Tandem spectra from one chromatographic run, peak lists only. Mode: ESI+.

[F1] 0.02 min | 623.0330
+++, 25-100% at m/z 477.9905 / 540.0060 / 558.0166 / 623.0313.
++, 5-25% at m/z 269.9375 / 289.9440 / 290.9279 / 331.9535 / 351.9597 / 393.9688 / 413.9754 / 415.9724 / 455.9869 / 457.9795 / 475.9939 / 541.0112.
+, 0-5% at m/z 125.9924 / 204.9746 / 333.9509 / 353.9581 / 395.9659 / 478.9772.

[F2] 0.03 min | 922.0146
+++, 25-100% at m/z 922.0217.
++, 5-25% at m/z 309.1339 / 413.8307 / 789.9504.

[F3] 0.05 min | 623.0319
+++, 25-100% at m/z 393.9698 / 477.9874 / 540.0059 / 558.0186 / 623.0323.
++, 5-25% at m/z 289.9440 / 331.9512 / 351.9590 / 413.9775 / 415.9711 / 455.9887 / 457.9850 / 475.9950 / 541.0083.
+, 0-5% at m/z 287.9437 / 290.9273 / 291.9362 / 329.9530 / 353.9521 / 478.9785 / 539.8797 / 559.0303.

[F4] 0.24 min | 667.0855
+++, 25-100% at m/z 226.9506 / 622.0272.
++, 5-25% at m/z 158.9630 / 362.9294 / 430.9055 / 623.0402.
+, 0-5% at m/z 167.9980 / 174.9414 / 200.9520 / 227.9563 / 294.9453 / 322.8874 / 329.2411 / 336.9196 / 477.9898 / 498.9075 / 540.0028 / 541.0033 / 557.9885 / 558.0190 / 621.8922 / 622.9342.

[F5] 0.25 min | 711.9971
+++, 25-100% at m/z 158.9641 / 169.9844 / 226.9496 / 237.9709 / 242.9230 / 305.9582 / 322.8831.
++, 5-25% at m/z 106.9522 / 174.9395 / 221.0203 / 227.9550 / 232.8922 / 254.8949 / 280.0941 / 306.9691 / 307.9597 / 362.9276 / 373.9499 / 378.8942 / 430.9152 / 441.9269 / 458.8582.

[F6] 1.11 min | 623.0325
+++, 25-100% at m/z 393.9700 / 477.9880 / 540.0074 / 558.0142 / 623.0316.
++, 5-25% at m/z 289.9441 / 331.9532 / 351.9587 / 353.9596 / 413.9766 / 415.9696 / 455.9861 / 457.9798 / 475.9940 / 541.0114.
+, 0-5% at m/z 269.9305 / 290.9244 / 291.9404 / 329.9521 / 395.9668 / 478.9818 / 559.0184.

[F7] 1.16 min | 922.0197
+++, 25-100% at m/z 922.0278.
++, 5-25% at m/z 171.0728 / 219.0665 / 271.1092 / 304.0285 / 562.9438 / 566.9294 / 636.9279 / 789.9583.

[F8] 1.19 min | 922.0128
+++, 25-100% at m/z 922.0154.
++, 5-25% at m/z 210.0933 / 304.0133.
+, 0-5% at m/z 316.9437 / 482.9872 / 654.9112 / 766.5698.

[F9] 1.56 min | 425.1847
+++, 25-100% at m/z 164.0314 / 182.0401 / 224.0879.
++, 5-25% at m/z 165.0404.
+, 0-5% at m/z 113.0465 / 121.0581 / 134.0838 / 139.9980 / 165.0158 / 166.0348 / 172.9688 / 182.0102 / 183.0442 / 206.0349 / 225.1046 / 225.1486 / 240.0191 / 243.0539 / 254.0437 / 277.1237 / 311.2047 / 313.9831.

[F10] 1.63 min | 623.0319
+++, 25-100% at m/z 393.9704 / 475.9915 / 477.9899 / 540.0058 / 558.0146 / 623.0341.
++, 5-25% at m/z 125.9893 / 269.9365 / 289.9428 / 291.9383 / 292.9253 / 329.9588 / 331.9531 / 351.9593 / 395.9632 / 413.9723 / 415.9728 / 455.9843 / 457.9817 / 478.9822 / 541.0093.
+, 0-5% at m/z 287.9429.

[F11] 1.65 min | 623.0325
+++, 25-100% at m/z 393.9686 / 475.9924 / 477.9880 / 540.0070 / 558.0161 / 623.0314.
++, 5-25% at m/z 287.9472 / 289.9413 / 291.9410 / 331.9524 / 351.9613 / 353.9564 / 395.9637 / 413.9750 / 415.9728 / 455.9831 / 457.9843 / 478.9839 / 541.0090.
+, 0-5% at m/z 125.9905 / 352.9459 / 559.0155.

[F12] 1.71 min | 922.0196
+++, 25-100% at m/z 922.0203.
++, 5-25% at m/z 463.1194 / 653.0128.
+, 0-5% at m/z 246.0617 / 464.0256 / 635.1797 / 848.8901.

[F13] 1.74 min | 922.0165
+++, 25-100% at m/z 922.0038.
++, 5-25% at m/z 164.0319 / 246.0633 / 585.4661.
+, 0-5% at m/z 225.0937 / 677.9310 / 686.1876.

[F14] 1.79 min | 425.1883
+++, 25-100% at m/z 164.0319.
++, 5-25% at m/z 165.0354 / 182.0426 / 224.0870.
+, 0-5% at m/z 163.9648 / 166.0005 / 166.0478 / 167.0269 / 168.0438 / 174.0161 / 184.0412 / 188.0256 / 190.0351 / 192.0309 / 222.0297 / 222.0584 / 223.0960 / 224.0432 / 225.0974 / 236.0485 / 277.2254 / 299.0736.

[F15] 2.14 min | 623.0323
+++, 25-100% at m/z 477.9892 / 540.0059 / 558.0150 / 623.0318.
++, 5-25% at m/z 289.9421 / 331.9562 / 351.9537 / 393.9712 / 413.9748 / 415.9688 / 455.9863 / 457.9858 / 475.9932 / 478.9821 / 541.0082 / 559.0202.
+, 0-5% at m/z 269.9329 / 290.9271 / 353.9565 / 373.9625 / 391.9769 / 416.9583.

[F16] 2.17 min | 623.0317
+++, 25-100% at m/z 477.9897 / 540.0054 / 558.0156 / 623.0327.
++, 5-25% at m/z 269.9373 / 287.9500 / 289.9449 / 331.9522 / 351.9609 / 393.9701 / 413.9793 / 415.9736 / 455.9862 / 457.9826 / 475.9924 / 478.9927 / 541.0060.
+, 0-5% at m/z 274.9326 / 291.9384 / 373.9622 / 395.9661 / 411.9767.

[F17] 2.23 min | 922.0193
+++, 25-100% at m/z 922.0089.
++, 5-25% at m/z 301.0993 / 301.1412 / 452.9722 / 601.1895.

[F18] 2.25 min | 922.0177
+++, 25-100% at m/z 922.0237.
++, 5-25% at m/z 301.2207.
+, 0-5% at m/z 272.1046 / 510.8299 / 674.1841.

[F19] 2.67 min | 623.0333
+++, 25-100% at m/z 477.9875 / 540.0071 / 558.0178 / 623.0302.
++, 5-25% at m/z 289.9418 / 290.9307 / 331.9521 / 351.9599 / 393.9710 / 413.9763 / 415.9740 / 455.9880 / 457.9873 / 475.9946 / 540.9767 / 541.0148.
+, 0-5% at m/z 125.9920 / 287.9453 / 353.9561 / 373.9668 / 477.9126 / 478.9918.

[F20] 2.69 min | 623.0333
+++, 25-100% at m/z 477.9889 / 540.0084 / 558.0186 / 623.0312.
++, 5-25% at m/z 289.9409 / 331.9495 / 351.9615 / 353.9554 / 393.9689 / 413.9760 / 415.9724 / 455.9851 / 457.9827 / 475.9945 / 478.9806 / 541.0125.
+, 0-5% at m/z 269.9426 / 287.9514 / 291.9369 / 333.9496 / 352.9389 / 395.9677.

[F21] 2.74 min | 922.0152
+++, 25-100% at m/z 301.0750 / 922.0159.
++, 5-25% at m/z 115.0889 / 226.0303 / 301.1352 / 302.0754 / 351.2372 / 651.3438 / 661.3537 / 682.7315.
+, 0-5% at m/z 285.1106.

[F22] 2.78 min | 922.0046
+++, 25-100% at m/z 922.0125.
++, 5-25% at m/z 288.0674 / 301.0257 / 301.0598 / 622.0216 / 679.3320 / 695.1927.
+, 0-5% at m/z 626.4468.

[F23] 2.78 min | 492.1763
+++, 25-100% at m/z 105.0321 / 188.1067.
++, 5-25% at m/z 106.0362 / 109.0073 / 136.0695 / 178.0333 / 187.0886 / 189.0909 / 219.1342 / 224.0351 / 242.0401 / 262.1034 / 307.0903 / 356.1642 / 385.1838.
+, 0-5% at m/z 151.0181 / 161.0253 / 161.0442 / 225.1648 / 261.0883 / 308.0651 / 477.1557.

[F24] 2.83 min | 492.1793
+++, 25-100% at m/z 105.0319 / 188.1069.
++, 5-25% at m/z 105.0030 / 137.0074 / 178.0300 / 189.1107 / 215.1179 / 224.0276 / 263.0844.
+, 0-5% at m/z 126.0216 / 149.0773 / 158.1127 / 178.0609 / 206.0236 / 217.0777 / 235.0957 / 307.1126 / 323.1006 / 339.2069 / 355.1470 / 386.1143 / 489.2415.

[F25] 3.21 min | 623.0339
+++, 25-100% at m/z 477.9888 / 540.0051 / 558.0153 / 623.0328.
++, 5-25% at m/z 269.9381 / 289.9432 / 290.9240 / 331.9517 / 351.9593 / 353.9500 / 373.9637 / 393.9702 / 413.9781 / 415.9735 / 455.9831 / 457.9845 / 475.9949 / 478.9778 / 541.0070.
+, 0-5% at m/z 291.9390 / 309.9539 / 559.0210.

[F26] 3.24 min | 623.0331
+++, 25-100% at m/z 475.9927 / 477.9891 / 540.0062 / 558.0157 / 623.0303.
++, 5-25% at m/z 289.9395 / 331.9550 / 351.9582 / 393.9665 / 395.9659 / 413.9766 / 415.9686 / 455.9873 / 457.9861 / 541.0059.
+, 0-5% at m/z 125.9905 / 287.9464 / 309.9506 / 329.9592 / 352.9434 / 478.9747 / 559.0200.

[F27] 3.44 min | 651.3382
+++, 25-100% at m/z 126.0658 / 526.3335 / 633.3362 / 651.3436.
++, 5-25% at m/z 126.0211 / 126.0369 / 488.3003 / 490.3114 / 508.3041 / 508.3287 / 509.3002 / 524.2715 / 527.3256 / 528.3280 / 574.2409 / 615.3318 / 616.3304 / 617.3251 / 631.3152 / 634.3527 / 649.2380 / 649.3166.

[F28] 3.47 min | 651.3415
+++, 25-100% at m/z 126.0654 / 526.3266 / 633.3373 / 651.3395.
++, 5-25% at m/z 127.0572 / 127.0722 / 490.3051 / 508.2756 / 508.3130 / 509.2201 / 509.3154 / 526.2440 / 527.3262 / 573.2567 / 615.2797 / 615.3264 / 616.3238 / 634.3058 / 634.3436 / 635.3419 / 648.3196 / 649.3206.

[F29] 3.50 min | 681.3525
+++, 25-100% at m/z 622.0267 / 681.3475.
++, 5-25% at m/z 126.0627 / 153.0181 / 174.0874 / 267.1750 / 344.1648 / 430.1908 / 500.2107 / 516.2097 / 518.2427 / 538.3110 / 554.2986 / 556.3386 / 557.3518 / 600.2128 / 615.3237 / 621.8688 / 633.3130 / 634.3218 / 661.3099 / 679.3220.

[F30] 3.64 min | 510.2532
+++, 25-100% at m/z 126.0219 / 208.0627 / 209.1332 / 333.2189 / 335.2325 / 351.2282 / 353.2457 / 476.2481.
++, 5-25% at m/z 163.1119 / 183.1156 / 197.1320 / 199.1459 / 211.1486 / 213.1669 / 225.1303 / 227.1396 / 229.1600 / 239.1446 / 241.1590 / 243.1727 / 293.1913 / 307.2381.

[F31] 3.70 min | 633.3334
+++, 25-100% at m/z 472.2986 / 490.3040 / 508.3149 / 509.3190 / 597.3105 / 615.3146 / 633.3264.
++, 5-25% at m/z 126.0251 / 230.1268 / 335.2343 / 473.2988 / 491.3171 / 492.3053 / 510.3127 / 598.3099 / 616.3149 / 617.3195.
+, 0-5% at m/z 225.1635 / 472.2177 / 489.3077 / 554.2739 / 631.3096.

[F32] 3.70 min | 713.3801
+++, 25-100% at m/z 174.0867 / 713.3803.
++, 5-25% at m/z 126.0234 / 126.0650 / 175.0920 / 188.1001 / 347.2420 / 472.2524 / 510.3350 / 588.3627 / 589.3588 / 617.3282 / 635.3470 / 695.3665 / 696.3683.
+, 0-5% at m/z 241.1577 / 379.2771 / 504.2838 / 570.3504 / 615.3080 / 696.3263 / 697.3593.

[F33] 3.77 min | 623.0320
+++, 25-100% at m/z 477.9889 / 540.0059 / 558.0154 / 623.0320.
++, 5-25% at m/z 289.9425 / 290.9271 / 331.9529 / 351.9583 / 353.9561 / 393.9707 / 413.9776 / 415.9696 / 455.9860 / 457.9829 / 475.9935 / 478.9895 / 541.0070.
+, 0-5% at m/z 287.9464 / 291.9399 / 329.9548 / 333.9510 / 373.9585.

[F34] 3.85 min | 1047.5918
+++, 25-100% at m/z 460.2484 / 461.2555 / 462.2628 / 478.2604 / 479.2642 / 480.2737 / 496.2709 / 497.2715 / 514.2838.
++, 5-25% at m/z 208.0647 / 335.2354 / 337.2489 / 448.2538 / 462.1773 / 463.2701 / 476.2485 / 481.2750 / 498.2768 / 515.2814 / 516.2936 / 532.2933 / 554.2792.

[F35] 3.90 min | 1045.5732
+++, 25-100% at m/z 478.2607 / 479.2645 / 496.2715 / 514.2821.
++, 5-25% at m/z 335.2371 / 353.2454 / 460.2514 / 461.2551 / 462.2638 / 463.2663 / 480.2690 / 497.2748 / 498.2785 / 515.2834 / 516.2894 / 532.2913 / 533.2950 / 536.2624.
+, 0-5% at m/z 255.2071 / 481.2733 / 499.2827 / 537.2676.

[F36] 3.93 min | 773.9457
+++, 25-100% at m/z 462.2652 / 463.2687 / 480.2761 / 498.2863.
++, 5-25% at m/z 337.2505 / 464.2673 / 481.2790 / 499.2896 / 516.2971.
+, 0-5% at m/z 126.0211 / 208.0630 / 227.1417 / 319.2404 / 338.2549 / 465.2692 / 478.2613 / 482.2778 / 500.2888 / 517.3005 / 518.2990.

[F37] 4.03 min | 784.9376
+++, 25-100% at m/z 462.2657 / 463.2702 / 480.2763 / 538.2780 / 539.2823.
++, 5-25% at m/z 337.2508 / 413.2678 / 464.2676 / 481.2771 / 498.2886 / 499.2902 / 502.2571 / 516.3005 / 520.2679 / 521.2764 / 540.2810.
+, 0-5% at m/z 338.2577 / 395.2512 / 482.2829 / 484.2554 / 503.2615 / 517.2994.

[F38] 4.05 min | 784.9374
+++, 25-100% at m/z 462.2657 / 463.2701 / 480.2760 / 538.2801 / 539.2845.
++, 5-25% at m/z 337.2531 / 413.2675 / 464.2650 / 481.2766 / 498.2869 / 499.2855 / 502.2623 / 516.3008 / 520.2691 / 521.2698 / 540.2819.
+, 0-5% at m/z 338.2558 / 395.2539 / 482.2784 / 484.2521 / 503.2628 / 517.3031.

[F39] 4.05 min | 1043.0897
+++, 25-100% at m/z 462.2661 / 480.2758 / 498.2874 / 516.2972 / 538.2805 / 539.2816 / 1031.5952 / 1032.6006.
++, 5-25% at m/z 463.2658 / 464.2683 / 481.2817 / 482.2751 / 499.2910 / 500.2838 / 517.3031 / 520.2675 / 540.2823 / 1033.5978.
+, 0-5% at m/z 337.2444 / 518.3013 / 1031.4353 / 1034.6085.

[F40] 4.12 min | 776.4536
+++, 25-100% at m/z 462.2657 / 463.2687 / 480.2758 / 498.2863.
++, 5-25% at m/z 337.2509 / 338.2548 / 464.2670 / 481.2799 / 499.2899 / 516.2982.
+, 0-5% at m/z 126.0210 / 208.0638 / 227.1428 / 319.2406 / 320.2455 / 352.1565 / 465.2676 / 482.2773 / 483.2775 / 500.2867 / 517.3008.

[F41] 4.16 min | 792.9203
+++, 25-100% at m/z 337.2516 / 462.2660 / 463.2689 / 480.2744 / 538.2812.
++, 5-25% at m/z 338.2572 / 464.2594 / 481.2825 / 498.2878 / 499.2976 / 500.2133 / 501.2168 / 516.2996 / 518.2298 / 520.2689 / 539.2867 / 554.2557 / 560.2606.
+, 0-5% at m/z 480.2054 / 502.2502 / 539.2587 / 540.2772.

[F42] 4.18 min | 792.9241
+++, 25-100% at m/z 462.2649 / 463.2683 / 480.2756 / 538.2768.
++, 5-25% at m/z 337.2509 / 338.2511 / 464.2727 / 481.2827 / 482.2806 / 498.2903 / 499.2983 / 500.2140 / 501.2142 / 502.2584 / 518.2270 / 520.2661 / 539.2809 / 554.2410 / 560.2727.
+, 0-5% at m/z 319.2392 / 462.1591 / 516.2791.

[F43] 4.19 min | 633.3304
+++, 25-100% at m/z 472.3012 / 490.3076 / 508.3177 / 615.3198 / 616.3218 / 633.3330.
++, 5-25% at m/z 126.0635 / 211.1396 / 337.2492 / 338.2534 / 462.2626 / 471.3061 / 473.2946 / 491.2976 / 508.2311 / 509.3204 / 597.3206 / 598.3218 / 599.3184 / 617.2905 / 617.3376 / 630.3578.

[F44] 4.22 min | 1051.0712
+++, 25-100% at m/z 462.2662 / 480.2765 / 498.2886 / 516.3000 / 538.2826.
++, 5-25% at m/z 337.2545 / 463.2669 / 464.2628 / 481.2845 / 482.2786 / 499.2960 / 500.2950 / 517.3051 / 520.2723 / 539.2809 / 540.2791 / 1031.6030 / 1032.5938 / 1033.6011.
+, 0-5% at m/z 502.2408 / 1034.5177 / 1034.5803.

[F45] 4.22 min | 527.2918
+++, 25-100% at m/z 148.0038 / 337.2507 / 413.2655 / 462.2651 / 463.2693 / 484.2451 / 502.2544 / 520.2688.
++, 5-25% at m/z 126.0217 / 208.0635 / 209.1314 / 227.1420 / 319.2440 / 320.2423 / 338.2515 / 395.2544 / 414.2561 / 464.2658 / 480.2791 / 485.2521 / 503.2607 / 521.2704.

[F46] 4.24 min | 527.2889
+++, 25-100% at m/z 148.0045 / 337.2510 / 413.2644 / 462.2657 / 463.2688 / 484.2468 / 502.2542 / 520.2698.
++, 5-25% at m/z 126.0205 / 208.0632 / 209.1340 / 227.1435 / 319.2399 / 338.2541 / 355.2608 / 395.2553 / 414.2735 / 464.2649 / 480.2790 / 485.2486 / 503.2643 / 521.2706.

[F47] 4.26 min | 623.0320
+++, 25-100% at m/z 393.9708 / 477.9876 / 540.0057 / 558.0167 / 623.0331.
++, 5-25% at m/z 289.9429 / 331.9526 / 351.9597 / 353.9513 / 413.9770 / 415.9705 / 455.9853 / 457.9824 / 475.9933 / 478.9877 / 541.0099.
+, 0-5% at m/z 269.9378 / 287.9455 / 290.9281 / 311.9458 / 333.9502 / 395.9662.

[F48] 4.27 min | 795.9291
+++, 25-100% at m/z 462.2669 / 463.2675 / 480.2767 / 538.2826.
++, 5-25% at m/z 319.2402 / 337.2533 / 338.2577 / 413.2632 / 464.2674 / 481.2787 / 498.2916 / 499.2826 / 500.2162 / 502.2533 / 516.3032 / 518.2219 / 520.2684 / 539.2802 / 540.2698 / 554.2413 / 560.2580 / 561.2679.

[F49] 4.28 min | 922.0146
+++, 25-100% at m/z 462.2625 / 480.2809 / 922.0168.
++, 5-25% at m/z 337.2463 / 463.2243 / 463.2668 / 464.2752 / 481.2766 / 498.2838 / 516.2958.
+, 0-5% at m/z 126.0239 / 338.2420 / 352.2408 / 406.2841 / 462.1586 / 464.2339 / 481.2147 / 482.2496 / 498.2216 / 499.2973 / 741.2809 / 790.0038.

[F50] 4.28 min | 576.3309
+++, 25-100% at m/z 337.2507 / 462.2646 / 463.2689.
++, 5-25% at m/z 126.0203 / 159.1191 / 185.1265 / 208.0628 / 209.1324 / 213.1630 / 227.1422 / 227.1765 / 262.1120 / 319.2411 / 320.2421 / 338.2539 / 352.1504 / 464.2634 / 480.2759 / 481.2947.
+, 0-5% at m/z 199.1439 / 295.2538 / 462.1364.

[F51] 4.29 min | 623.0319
+++, 25-100% at m/z 477.9881 / 540.0055 / 558.0181 / 623.0317.
++, 5-25% at m/z 289.9439 / 331.9536 / 351.9595 / 353.9539 / 393.9689 / 395.9676 / 413.9762 / 415.9719 / 455.9869 / 457.9846 / 475.9938 / 541.0068.
+, 0-5% at m/z 269.9340 / 287.9456 / 290.9289 / 291.9377 / 373.9654 / 478.9821.

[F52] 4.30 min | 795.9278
+++, 25-100% at m/z 462.2648 / 463.2686 / 480.2776 / 520.2719 / 538.2799.
++, 5-25% at m/z 319.2390 / 337.2507 / 338.2560 / 413.2635 / 464.2738 / 481.2770 / 498.2816 / 500.2137 / 502.2613 / 516.3066 / 518.2100 / 521.2715 / 539.2811 / 540.2814 / 554.2466 / 560.2570 / 561.2665.

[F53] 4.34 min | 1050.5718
+++, 25-100% at m/z 462.2677 / 480.2740 / 498.2876 / 538.2802.
++, 5-25% at m/z 462.2203 / 463.2692 / 481.2793 / 499.2904 / 516.2906 / 517.3054 / 520.2690 / 539.2858 / 540.2794 / 1031.5736 / 1032.5782.
+, 0-5% at m/z 337.2508 / 464.2646 / 500.2875 / 538.1448 / 560.2612 / 1033.5564 / 1033.6096.

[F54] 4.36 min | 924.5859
+++, 25-100% at m/z 462.2654 / 463.2696 / 480.2774.
++, 5-25% at m/z 337.2513 / 464.2688 / 481.2778 / 498.2876 / 499.2889 / 516.2975.
+, 0-5% at m/z 126.0210 / 208.0627 / 227.1433 / 319.2429 / 338.2538 / 352.1588 / 355.2625 / 465.2770 / 482.2761 / 500.2931 / 517.3097 / 520.2679 / 922.0150.

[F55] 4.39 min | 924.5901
+++, 25-100% at m/z 462.2670 / 463.2686 / 480.2760.
++, 5-25% at m/z 319.2433 / 337.2488 / 338.2565 / 464.2691 / 481.2839 / 482.2824 / 498.2868 / 922.0157.
+, 0-5% at m/z 209.1385 / 320.2422 / 339.2626 / 355.2672 / 462.1089 / 465.2650 / 499.2917 / 500.2983 / 516.2894 / 520.2591 / 923.0115.

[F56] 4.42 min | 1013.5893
+++, 25-100% at m/z 462.2654 / 463.2699 / 480.2755 / 498.2848 / 499.2895.
++, 5-25% at m/z 309.2548 / 337.2528 / 355.2665 / 356.2724 / 442.2978 / 480.2012 / 481.2816 / 482.2817 / 500.2913 / 516.2874 / 520.2630 / 538.2840 / 545.3323 / 560.2698.
+, 0-5% at m/z 338.2560 / 478.3252 / 496.2929.

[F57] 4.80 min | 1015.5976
+++, 25-100% at m/z 462.2663 / 464.2818 / 465.2852 / 480.2774 / 522.2870.
++, 5-25% at m/z 337.2531 / 463.2722 / 466.2841 / 481.2844 / 482.2930 / 483.2963 / 498.2893 / 500.3014 / 501.3047 / 504.2747 / 523.2827.
+, 0-5% at m/z 338.2544 / 397.2653 / 499.2904 / 516.2980 / 524.2936 / 538.2749.

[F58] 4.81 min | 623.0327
+++, 25-100% at m/z 475.9946 / 477.9902 / 540.0057 / 558.0150 / 623.0314.
++, 5-25% at m/z 287.9470 / 289.9421 / 331.9566 / 351.9606 / 353.9504 / 393.9698 / 413.9758 / 415.9718 / 455.9881 / 457.9854 / 541.0100.
+, 0-5% at m/z 269.9355 / 291.9390 / 373.9631 / 395.9641 / 416.9611 / 478.9789.

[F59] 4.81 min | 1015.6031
+++, 25-100% at m/z 462.2661 / 464.2828 / 465.2832 / 482.2918.
++, 5-25% at m/z 337.2493 / 463.2697 / 466.2816 / 480.2737 / 481.2774 / 483.2875 / 498.2894 / 500.2994 / 501.3119 / 504.2723 / 522.2834 / 523.2875.
+, 0-5% at m/z 339.2718 / 501.2494 / 502.3127 / 516.3002 / 524.2882 / 538.2896.

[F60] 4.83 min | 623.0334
+++, 25-100% at m/z 393.9710 / 477.9889 / 540.0049 / 558.0193 / 623.0316.
++, 5-25% at m/z 274.9339 / 289.9392 / 331.9507 / 351.9585 / 353.9523 / 373.9667 / 413.9757 / 415.9729 / 455.9872 / 457.9817 / 475.9927 / 478.9773 / 541.0127.
+, 0-5% at m/z 125.9903 / 269.9329 / 291.9395 / 395.9627.

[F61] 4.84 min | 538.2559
+++, 25-100% at m/z 148.0019 / 484.2512 / 520.2383 / 538.2498.
++, 5-25% at m/z 126.0288 / 149.0101 / 184.0764 / 337.2443 / 377.2186 / 395.2550 / 413.2693 / 484.1942 / 485.2345 / 502.2312 / 502.2569 / 503.2291 / 520.1676 / 521.2520.
+, 0-5% at m/z 197.1383 / 213.1323 / 335.2401 / 414.2720.

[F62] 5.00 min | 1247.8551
+++, 25-100% at m/z 431.2748 / 432.2797 / 839.5662.
++, 5-25% at m/z 355.2610 / 373.2706 / 374.2759 / 426.3208 / 427.3225 / 449.2867 / 817.5868 / 818.5859 / 840.5682 / 841.5757.
+, 0-5% at m/z 356.2651 / 375.2792 / 391.2853 / 428.3239 / 433.2838 / 450.2893 / 819.5922 / 842.5797 / 855.5257.

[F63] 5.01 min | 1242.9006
+++, 25-100% at m/z 373.2720 / 426.3201 / 431.2755 / 817.5834 / 839.5664.
++, 5-25% at m/z 355.2622 / 356.2664 / 374.2744 / 391.2833 / 427.3235 / 799.5714 / 818.5873 / 819.5906 / 834.6067.
+, 0-5% at m/z 375.2808 / 392.2879 / 428.3269 / 432.2820 / 449.2875 / 800.5800 / 835.6186 / 840.5707.

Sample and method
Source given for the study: animalia
Acquired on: maXis
Preparation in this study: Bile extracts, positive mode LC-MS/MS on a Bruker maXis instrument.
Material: bile
Method: positive mode LC-MS/MS, maXis
Title: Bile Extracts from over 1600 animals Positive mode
